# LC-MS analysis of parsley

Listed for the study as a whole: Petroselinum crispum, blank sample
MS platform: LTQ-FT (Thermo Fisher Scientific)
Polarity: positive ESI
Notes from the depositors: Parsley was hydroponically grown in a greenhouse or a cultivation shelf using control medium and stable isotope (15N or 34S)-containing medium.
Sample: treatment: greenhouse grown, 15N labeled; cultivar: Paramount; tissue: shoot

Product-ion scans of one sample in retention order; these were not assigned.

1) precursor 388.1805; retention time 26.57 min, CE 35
mz_array: [371.0842, 370.1810, 342.2094, 294.7026, 247.2130, 238.9452, 226.0496, 209.0373, 208.0372, 162.9981]
intensity_array: [0.335, 0.370, 0.076, 0.239, 0.072, 1.000, 0.352, 0.138, 0.250, 0.063]

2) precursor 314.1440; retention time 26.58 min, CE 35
mz_array: [296.7546, 295.8911, 278.9546, 134.9503]
intensity_array: [1.000, 0.171, 0.023, 0.324]

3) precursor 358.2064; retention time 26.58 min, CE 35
mz_array: [312.7527, 151.0135, 132.9969]
intensity_array: [0.174, 1.000, 0.027]

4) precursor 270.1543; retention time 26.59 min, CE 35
mz_array: [254.8577, 253.0659, 252.1826, 242.2081, 233.9698, 229.1490, 226.0735, 223.9768, 211.1013, 152.9183]
intensity_array: [0.082, 1.000, 0.807, 0.123, 0.073, 0.204, 0.100, 0.077, 0.138, 0.267]

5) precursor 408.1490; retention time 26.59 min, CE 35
mz_array: [389.4051, 364.1359, 344.0145, 246.9930, 246.1151, 245.2876, 211.0474, 189.0369, 180.0643, 179.0771]
intensity_array: [0.017, 0.016, 0.016, 0.024, 0.028, 0.063, 1.000, 0.021, 0.023, 0.015]

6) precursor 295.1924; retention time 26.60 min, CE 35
mz_array: [277.1659, 237.1878, 219.1731, 205.1523, 165.0933, 157.0847, 149.1482, 147.0605, 131.1104, 113.0529]
intensity_array: [1.000, 0.089, 0.269, 0.148, 0.037, 0.058, 0.065, 0.041, 0.032, 0.032]

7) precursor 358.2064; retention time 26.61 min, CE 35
mz_array: [339.3676, 313.0423, 151.0391, 132.9544, 106.0624]
intensity_array: [0.027, 0.112, 1.000, 0.027, 0.012]

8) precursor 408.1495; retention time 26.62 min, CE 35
mz_array: [399.2903, 398.6538, 247.1502, 246.0524, 244.9666, 228.9030, 228.0887, 211.0098, 180.0273, 179.1661]
intensity_array: [0.051, 0.042, 0.015, 0.036, 0.016, 0.033, 0.021, 1.000, 0.012, 0.017]

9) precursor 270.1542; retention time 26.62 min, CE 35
mz_array: [260.9667, 253.0298, 246.8896, 243.1946, 234.8759, 228.9619, 224.2397, 158.0636, 153.0307, 99.0281]
intensity_array: [0.212, 1.000, 0.160, 0.096, 0.099, 0.274, 0.113, 0.179, 0.293, 0.109]

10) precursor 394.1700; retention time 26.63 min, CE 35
mz_array: [377.1772, 376.2704, 375.2838, 348.1219, 335.1720, 284.7538, 232.1023, 214.9068, 197.0055, 178.9832]
intensity_array: [0.167, 0.222, 0.138, 0.167, 0.119, 0.119, 0.098, 0.873, 1.000, 0.518]

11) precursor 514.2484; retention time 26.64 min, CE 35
mz_array: [497.2606, 496.2025, 489.6985, 471.3206, 468.0118, 366.3097, 317.3242, 277.8651, 275.1512, 166.0668]
intensity_array: [1.000, 0.985, 0.382, 0.364, 0.364, 0.739, 0.623, 0.427, 0.488, 0.445]

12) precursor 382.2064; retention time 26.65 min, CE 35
mz_array: [364.3759, 346.9393, 329.0050, 311.1703, 293.3475, 292.6810, 184.9520, 166.9371, 149.1295, 120.9970]
intensity_array: [0.144, 0.245, 0.101, 0.144, 0.078, 0.290, 0.114, 1.000, 0.275, 0.071]

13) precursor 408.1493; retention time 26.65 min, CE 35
mz_array: [399.8763, 399.0985, 390.3290, 358.1832, 349.1176, 245.9448, 244.9714, 229.0221, 211.0786, 180.0348]
intensity_array: [0.019, 0.147, 0.017, 0.021, 0.015, 0.032, 0.023, 0.018, 1.000, 0.019]

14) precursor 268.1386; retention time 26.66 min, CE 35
mz_array: [260.7591, 253.0966, 252.1096, 242.0947, 228.9653, 158.0036, 153.0439, 135.0801, 127.1676, 120.9384]
intensity_array: [0.134, 1.000, 0.335, 0.119, 0.287, 0.051, 0.368, 0.047, 0.084, 0.125]

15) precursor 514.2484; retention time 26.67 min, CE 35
mz_array: [496.3492, 483.9828, 479.3796, 478.2458, 453.3325, 396.0125, 352.1008, 338.2638, 280.9584, 166.8340]
intensity_array: [0.545, 0.408, 0.424, 0.552, 0.405, 0.830, 1.000, 0.532, 0.582, 0.383]

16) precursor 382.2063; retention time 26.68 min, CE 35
mz_array: [364.3412, 349.9633, 347.0967, 346.3416, 329.0289, 310.7209, 292.9514, 166.9665, 149.0385, 121.0482]
intensity_array: [0.177, 0.138, 0.187, 0.168, 0.202, 0.368, 0.488, 1.000, 0.204, 0.140]

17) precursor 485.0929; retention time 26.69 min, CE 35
mz_array: [467.1176, 355.0244, 337.0789]
intensity_array: [0.065, 1.000, 0.038]

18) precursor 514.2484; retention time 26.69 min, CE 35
mz_array: [497.3537, 496.0942, 479.1072, 478.1172, 474.2908, 441.7166, 351.2141, 189.0303, 185.1074, 172.9258]
intensity_array: [0.231, 0.919, 1.000, 0.364, 0.200, 0.323, 0.267, 0.182, 0.299, 0.239]

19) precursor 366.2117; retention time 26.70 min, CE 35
mz_array: [348.1986, 338.1514, 322.1454, 320.3092, 307.0925, 306.0802, 285.2908, 204.1154, 203.1864, 133.1166]
intensity_array: [1.000, 0.317, 0.592, 0.442, 0.233, 0.235, 0.409, 0.443, 0.563, 0.261]

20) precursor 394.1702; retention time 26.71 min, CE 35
mz_array: [377.1360, 375.6566, 340.3558, 330.8987, 312.9175, 302.2133, 214.9678, 197.1135, 179.0615, 147.0280]
intensity_array: [0.112, 0.185, 0.092, 0.066, 0.088, 0.116, 1.000, 0.291, 0.402, 0.116]

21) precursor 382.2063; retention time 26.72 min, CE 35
mz_array: [370.6751, 364.2284, 346.8672, 328.9639, 311.1589, 293.1648, 292.3575, 166.8722, 149.1169, 121.0330]
intensity_array: [0.131, 0.321, 0.196, 0.237, 0.453, 0.152, 0.318, 1.000, 0.467, 0.151]

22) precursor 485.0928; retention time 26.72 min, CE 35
mz_array: [467.0990, 355.0740, 354.0007, 337.1449]
intensity_array: [0.078, 1.000, 0.045, 0.032]

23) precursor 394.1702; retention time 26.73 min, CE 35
mz_array: [377.2642, 376.1768, 349.2925, 347.9205, 335.1135, 231.2708, 214.8466, 196.9997, 178.9881, 147.0374]
intensity_array: [0.131, 0.133, 0.062, 0.066, 0.085, 0.076, 1.000, 0.311, 0.366, 0.085]

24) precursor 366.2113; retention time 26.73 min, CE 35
mz_array: [363.7486, 349.2179, 348.1197, 331.0844, 323.1242, 320.1675, 236.2736, 234.0442, 204.0693, 133.1562]
intensity_array: [0.236, 0.292, 0.406, 0.342, 0.340, 0.515, 0.305, 0.376, 1.000, 0.329]

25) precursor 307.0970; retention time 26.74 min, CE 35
mz_array: [289.1400, 270.9640, 144.9358]
intensity_array: [0.048, 0.022, 1.000]

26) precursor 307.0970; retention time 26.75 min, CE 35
mz_array: [289.0225, 271.0359, 144.9576]
intensity_array: [0.056, 0.021, 1.000]

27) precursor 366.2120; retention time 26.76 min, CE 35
mz_array: [348.8175, 348.0674, 322.2279, 320.0910, 318.0677, 307.1568, 233.8560, 230.1170, 203.9745, 133.0539]
intensity_array: [0.622, 1.000, 0.271, 0.303, 0.342, 0.755, 0.469, 0.309, 0.848, 0.469]

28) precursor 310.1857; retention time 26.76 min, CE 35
mz_array: [300.9033, 292.0385, 277.9641, 274.0706, 264.0286, 250.8630, 163.0493, 147.9650, 147.0503, 130.9965]
intensity_array: [0.279, 1.000, 0.166, 0.140, 0.341, 0.512, 0.124, 0.137, 0.146, 0.290]

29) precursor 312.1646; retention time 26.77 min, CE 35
mz_array: [302.9095, 295.0911, 294.2031, 284.2708, 281.1438, 277.0479, 270.8620, 268.2606, 181.1433, 150.0356]
intensity_array: [0.116, 0.336, 1.000, 0.121, 0.092, 0.141, 0.148, 0.106, 0.139, 0.124]

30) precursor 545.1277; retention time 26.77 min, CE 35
mz_array: [527.1487, 526.2237, 469.2765, 415.0950, 414.2520, 413.0303, 339.0649, 338.0074, 336.9651, 311.0682]
intensity_array: [0.118, 0.068, 0.095, 1.000, 0.517, 0.119, 0.625, 0.268, 0.174, 0.119]

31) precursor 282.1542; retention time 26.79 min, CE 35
mz_array: [264.9536, 264.0649, 246.7921, 246.0607, 229.0576, 211.1453, 180.1254, 163.0327, 144.9203, 84.9433]
intensity_array: [0.068, 0.049, 0.117, 0.021, 1.000, 0.011, 0.023, 0.094, 0.035, 0.069]

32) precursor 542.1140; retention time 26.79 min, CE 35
mz_array: [524.2353, 413.0731, 412.0914, 411.1083, 337.0320, 336.0323, 309.1419, 307.9937, 233.0098, 232.0415]
intensity_array: [0.142, 0.215, 1.000, 0.074, 0.622, 0.923, 0.074, 0.090, 0.052, 0.054]

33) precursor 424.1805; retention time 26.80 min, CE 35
mz_array: [407.1631, 406.3485, 388.2378, 377.8869, 291.1389, 262.1329, 261.1380, 226.9253, 211.0648, 192.0245]
intensity_array: [0.102, 0.410, 0.141, 0.100, 0.150, 0.207, 0.156, 1.000, 0.224, 0.090]

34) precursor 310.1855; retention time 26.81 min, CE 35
mz_array: [292.9210, 292.1639, 288.2188, 283.0894, 264.1326, 251.0123, 245.1678, 180.0730, 175.0343, 130.9676]
intensity_array: [0.132, 1.000, 0.085, 0.190, 0.233, 0.187, 0.115, 0.293, 0.134, 0.118]

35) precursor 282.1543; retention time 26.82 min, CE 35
mz_array: [264.9379, 264.1039, 236.9482, 229.0200, 210.9111, 200.0023, 180.1036, 162.8842, 144.8458, 85.0081]
intensity_array: [0.054, 0.066, 0.014, 1.000, 0.017, 0.021, 0.028, 0.105, 0.013, 0.082]

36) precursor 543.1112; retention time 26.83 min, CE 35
mz_array: [526.2249, 525.1031, 414.0421, 413.0218, 338.0043, 337.0455, 319.1274, 310.0682, 309.0700, 233.0277]
intensity_array: [0.027, 0.110, 0.126, 0.894, 0.138, 1.000, 0.036, 0.016, 0.091, 0.054]

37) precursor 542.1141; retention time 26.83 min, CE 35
mz_array: [524.2854, 413.0226, 411.9598, 379.2565, 337.0042, 336.0319, 319.1097, 309.1298, 308.0361, 233.1474]
intensity_array: [0.173, 0.230, 1.000, 0.039, 0.621, 0.988, 0.050, 0.060, 0.112, 0.064]

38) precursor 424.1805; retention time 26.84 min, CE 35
mz_array: [405.9917, 380.0230, 378.1287, 365.1747, 349.2760, 262.1187, 227.0716, 210.8430, 209.0476, 180.1117]
intensity_array: [0.222, 0.062, 0.071, 0.068, 0.050, 0.222, 1.000, 0.172, 0.108, 0.052]

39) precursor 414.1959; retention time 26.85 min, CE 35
mz_array: [397.0750, 396.3064, 395.4773, 378.2933, 338.0634, 301.1335, 273.8062, 252.0870, 217.0848, 199.1090]
intensity_array: [0.342, 0.558, 0.721, 0.320, 0.140, 0.161, 0.169, 1.000, 0.434, 0.450]

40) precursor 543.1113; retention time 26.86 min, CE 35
mz_array: [525.1021, 414.0151, 413.0613, 338.1096, 337.0451, 319.1030, 309.1115, 233.1033]
intensity_array: [0.120, 0.043, 0.866, 0.046, 1.000, 0.036, 0.087, 0.046]

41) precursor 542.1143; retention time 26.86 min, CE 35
mz_array: [524.1519, 413.1395, 412.0090, 336.9970, 336.0261, 319.0159, 309.0747, 308.0850, 233.0772, 232.1108]
intensity_array: [0.175, 0.248, 1.000, 0.590, 0.999, 0.048, 0.077, 0.116, 0.054, 0.045]

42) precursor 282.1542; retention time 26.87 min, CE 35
mz_array: [264.8476, 264.2169, 254.1396, 246.8030, 235.9720, 228.9772, 199.9257, 173.9618, 162.8165, 85.0249]
intensity_array: [0.067, 0.088, 0.030, 0.103, 0.051, 1.000, 0.108, 0.039, 0.119, 0.108]

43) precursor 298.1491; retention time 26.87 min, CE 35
mz_array: [288.9457, 281.0495, 280.2905, 279.2257, 262.8954, 179.9868, 136.0145, 118.9278, 114.9735, 100.9384]
intensity_array: [0.088, 0.403, 0.663, 0.349, 0.753, 0.533, 0.251, 1.000, 0.101, 0.336]

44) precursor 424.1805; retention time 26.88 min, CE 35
mz_array: [415.0160, 406.2538, 380.1374, 359.3021, 291.2067, 276.0922, 261.9979, 226.9054, 211.0829, 208.9441]
intensity_array: [0.105, 0.236, 0.232, 0.060, 0.145, 0.070, 0.086, 1.000, 0.133, 0.065]

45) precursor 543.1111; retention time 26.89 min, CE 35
mz_array: [525.1877, 524.4119, 413.0242, 412.2495, 337.0441, 336.2883, 319.1698, 309.1523, 308.2768, 233.0056]
intensity_array: [0.100, 0.027, 0.723, 0.162, 1.000, 0.161, 0.041, 0.110, 0.015, 0.060]

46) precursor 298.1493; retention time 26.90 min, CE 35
mz_array: [288.9470, 284.0892, 280.8647, 280.1962, 279.3132, 262.8973, 180.0111, 135.9870, 118.9028, 100.9498]
intensity_array: [0.060, 0.041, 0.389, 0.344, 0.288, 0.621, 0.392, 0.187, 1.000, 0.244]

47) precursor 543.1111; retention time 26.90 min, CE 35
mz_array: [527.1326, 526.1481, 415.0427, 414.0606, 413.0848, 339.0487, 338.0490, 336.9974, 311.1613, 233.1114]
intensity_array: [0.162, 0.103, 0.982, 0.528, 0.204, 1.000, 0.529, 0.341, 0.141, 0.058]

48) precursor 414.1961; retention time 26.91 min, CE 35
mz_array: [360.7935, 295.0909, 283.3301, 258.7559, 252.0611, 233.9817, 217.0989, 215.0524, 199.1537, 158.8657]
intensity_array: [0.273, 0.284, 0.262, 0.480, 0.430, 0.330, 0.839, 0.322, 1.000, 0.276]

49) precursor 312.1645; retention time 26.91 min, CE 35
mz_array: [303.1335, 295.1287, 294.0061, 284.0781, 277.0011, 267.2457, 266.3119, 239.0840, 181.9621, 181.0738]
intensity_array: [0.114, 0.285, 1.000, 0.115, 0.277, 0.136, 0.163, 0.084, 0.115, 0.086]

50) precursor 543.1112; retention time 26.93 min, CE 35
mz_array: [525.1331, 524.0520, 413.0585, 412.2771, 337.9703, 336.9645, 318.9976, 308.9670, 233.0933]
intensity_array: [0.095, 0.010, 0.598, 0.151, 0.014, 1.000, 0.044, 0.100, 0.051]

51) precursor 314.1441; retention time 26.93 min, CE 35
mz_array: [300.0809, 285.2637, 279.0406, 272.2190, 271.1286, 270.2611, 267.0533, 254.2641, 152.0070, 134.8477]
intensity_array: [0.105, 0.028, 0.069, 0.048, 0.092, 0.026, 0.033, 0.025, 0.075, 1.000]

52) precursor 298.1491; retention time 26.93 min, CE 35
mz_array: [289.1715, 279.2318, 263.1372, 239.1821, 221.0730, 180.0032, 135.9008, 118.9093, 115.0551, 100.8669]
intensity_array: [0.057, 0.322, 0.651, 0.035, 0.060, 0.495, 0.238, 1.000, 0.072, 0.322]

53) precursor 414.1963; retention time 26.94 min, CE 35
mz_array: [397.0872, 396.2726, 387.0038, 354.0741, 338.2648, 297.1379, 281.1104, 251.9223, 216.8814, 199.1010]
intensity_array: [0.095, 1.000, 0.167, 0.092, 0.119, 0.087, 0.103, 0.223, 0.349, 0.449]

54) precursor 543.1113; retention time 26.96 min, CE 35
mz_array: [525.2379, 524.1722, 413.0767, 412.2195, 338.0664, 337.0606, 336.2365, 319.0806, 309.1019, 233.1058]
intensity_array: [0.100, 0.021, 0.678, 0.170, 0.012, 1.000, 0.137, 0.055, 0.118, 0.061]

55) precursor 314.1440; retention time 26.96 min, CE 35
mz_array: [300.2083, 296.7191, 296.0066, 286.3091, 279.1174, 271.2586, 268.8831, 260.9830, 152.1009, 135.0342]
intensity_array: [0.014, 1.000, 0.178, 0.079, 0.017, 0.028, 0.014, 0.012, 0.023, 0.208]

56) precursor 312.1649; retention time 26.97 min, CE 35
mz_array: [303.1414, 295.0686, 294.0901, 284.3060, 268.2930, 267.1414, 246.0866, 213.9131, 182.0621, 150.1371]
intensity_array: [0.183, 0.284, 1.000, 0.133, 0.135, 0.340, 0.117, 0.089, 0.175, 0.121]

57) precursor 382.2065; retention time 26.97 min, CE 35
mz_array: [374.1609, 365.2624, 347.2435, 330.0092, 312.0508, 294.0066, 221.0952, 168.0784, 166.7917, 150.0974]
intensity_array: [0.145, 1.000, 0.231, 0.140, 0.127, 0.118, 0.406, 0.223, 0.280, 0.150]

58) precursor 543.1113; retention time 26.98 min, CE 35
mz_array: [527.1835, 469.0151, 415.0549, 414.0464, 413.0598, 339.0221, 338.0472, 336.9713, 321.1411, 311.1464]
intensity_array: [0.126, 0.070, 1.000, 0.269, 0.119, 0.995, 0.325, 0.233, 0.052, 0.133]

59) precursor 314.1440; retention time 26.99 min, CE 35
mz_array: [305.2450, 300.1102, 296.8484, 296.1143, 295.3438, 286.2851, 279.0177, 270.9542, 152.0849, 134.9046]
intensity_array: [0.028, 0.019, 1.000, 0.175, 0.041, 0.083, 0.026, 0.035, 0.029, 0.277]

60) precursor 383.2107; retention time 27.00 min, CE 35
mz_array: [373.8423, 365.1373, 348.0421, 347.0623, 294.2018, 221.0716, 168.0197, 166.9075, 150.0308, 149.1647]
intensity_array: [0.104, 1.000, 0.107, 0.153, 0.120, 0.307, 0.188, 0.187, 0.104, 0.156]
